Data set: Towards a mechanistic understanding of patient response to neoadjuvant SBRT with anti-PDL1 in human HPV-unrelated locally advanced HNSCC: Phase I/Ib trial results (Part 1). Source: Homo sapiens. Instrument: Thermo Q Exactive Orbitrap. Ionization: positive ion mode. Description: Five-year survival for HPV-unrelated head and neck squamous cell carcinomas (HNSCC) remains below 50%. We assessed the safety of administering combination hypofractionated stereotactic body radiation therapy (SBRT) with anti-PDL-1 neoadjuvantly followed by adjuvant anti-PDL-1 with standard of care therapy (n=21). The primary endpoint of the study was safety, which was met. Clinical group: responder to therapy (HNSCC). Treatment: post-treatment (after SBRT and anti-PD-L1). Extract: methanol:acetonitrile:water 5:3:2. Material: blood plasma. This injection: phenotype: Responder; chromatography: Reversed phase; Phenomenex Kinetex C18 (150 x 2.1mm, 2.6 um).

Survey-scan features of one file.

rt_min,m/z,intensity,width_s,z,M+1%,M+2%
4.04,85.067,3.8e4,2,-,-,-
4.05,98.985,2.2e5,29,-,-,-
4.05,536.165,1.9e5,30,1,50,31
4.05,485.112,5.6e4,9,-,-,-
4.05,116.977,3.5e4,3,-,-,-
4.05,342.015,1.9e5,6,-,-,-
4.05,190.071,1.4e5,34,-,-,-
4.05,182.033,6.2e4,13,-,-,-
4.05,309.130,5.2e4,16,-,-,-
4.05,559.131,4.9e4,9,-,-,-
4.05,151.005,4.3e4,5,-,-,-
4.06,140.070,7.3e4,8,-,-,-
4.06,162.076,4.6e4,9,-,-,-
4.07,199.015,4.5e4,8,-,-,-
4.07,120.066,2.9e4,6,-,-,-
4.07,132.004,7.5e4,21,-,-,-
4.07,115.087,3.3e4,4,-,-,-
4.07,137.071,2.8e4,6,-,-,-
4.08,117.066,3.8e4,8,-,-,-
4.08,126.537,5.6e4,9,-,-,-
4.08,103.032,4.3e4,10,-,-,-
4.09,112.062,4.3e4,4,-,-,-
4.09,299.079,3.5e4,2,-,-,-
4.09,196.154,3.1e4,3,-,-,-
4.11,146.060,3.3e4,5,-,-,-
4.11,113.108,6.9e4,17,-,-,-
4.11,94.066,4.5e4,34,-,-,-
4.11,82.639,4.5e4,4,-,-,-
4.11,184.933,4.4e4,4,-,-,-
4.11,83.050,4.1e4,5,-,-,-
4.11,83.486,4.0e4,2,-,-,-
4.11,80.949,3.8e4,3,-,-,-
4.11,75.101,3.5e4,8,-,-,-
4.11,85.048,3.2e4,4,-,-,-
4.11,166.050,2.8e4,3,-,-,-
4.11,108.056,2.8e4,2,-,-,-
4.12,173.078,1.8e5,22,-,-,-
4.12,112.520,1.3e5,7,-,-,-
4.12,156.984,9.8e4,13,-,-,-
4.12,178.086,3.9e4,4,-,-,-
4.12,219.976,3.8e4,1,-,-,-
4.12,106.050,3.8e4,6,-,-,-
4.12,197.992,3.0e4,4,-,-,-
4.12,180.065,2.7e4,1,-,-,-
4.12,158.981,3.7e4,2,-,-,-
4.12,126.091,3.3e4,4,-,-,-
4.16,184.003,4.1e4,5,-,-,-
4.16,538.145,3.6e4,3,-,-,-
4.16,147.065,3.5e4,3,-,-,-
4.16,123.081,3.2e4,2,-,-,-
4.16,165.091,3.1e4,8,-,-,-
4.16,357.066,2.8e4,4,-,-,-
4.17,521.136,3.1e4,8,-,-,-
4.18,612.184,4.3e4,18,-,-,-
4.18,658.224,3.7e4,5,-,-,-
4.18,301.141,3.5e4,26,-,-,-
4.18,201.976,3.2e4,5,-,-,-
4.18,143.107,3.1e4,6,-,-,-
4.18,268.978,3.1e4,4,-,-,-
4.18,241.002,3.0e4,3,-,-,-
4.18,195.138,3.0e4,3,-,-,-
4.19,70.041,3.8e4,20,-,-,-
4.19,71.061,2.9e4,6,-,-,-
4.19,80.949,3.5e4,6,-,-,-
4.20,611.187,7.9e4,6,-,-,-
4.20,190.993,6.1e4,22,-,-,-
4.20,349.017,3.6e4,14,-,-,-
4.20,297.242,3.6e4,7,-,-,-
4.21,269.107,2.9e4,6,-,-,-
4.21,174.128,3.7e4,23,-,-,-
4.21,138.480,3.2e4,6,-,-,-
4.21,150.077,2.9e4,3,-,-,-
4.22,128.107,1.2e5,33,-,-,-
4.22,704.211,3.8e4,26,-,-,-
4.22,85.048,2.9e4,9,-,-,-
4.22,115.095,4.2e4,22,-,-,-
4.22,126.537,3.6e4,6,-,-,-
4.24,198.992,3.4e4,7,-,-,-
4.24,162.998,8.0e4,32,-,-,-
4.24,142.962,3.1e4,2,-,-,-
4.26,538.144,2.9e4,7,-,-,-
4.26,173.956,2.4e4,4,-,-,-
4.26,194.975,3.2e4,3,-,-,-
4.26,171.006,2.9e4,6,-,-,-
4.27,106.050,3.6e4,8,-,-,-
4.27,95.061,2.4e4,4,-,-,-
4.27,168.102,3.4e4,23,-,-,-
4.28,99.014,1.6e5,2,-,-,-
4.28,166.050,3.2e4,5,-,-,-
4.28,143.154,3.0e4,4,-,-,-
4.28,210.061,2.8e4,3,-,-,-
4.28,169.046,2.4e4,4,-,-,-
4.31,99.014,1.5e5,3,-,-,-
4.31,92.523,2.9e4,6,-,-,-
4.31,658.223,2.8e4,3,-,-,-
4.31,150.027,2.7e4,5,-,-,-
4.31,510.185,2.7e4,15,-,-,-
4.31,75.101,3.6e4,6,-,-,-
4.32,198.001,2.4e4,4,-,-,-
4.33,197.154,2.2e4,2,-,-,-
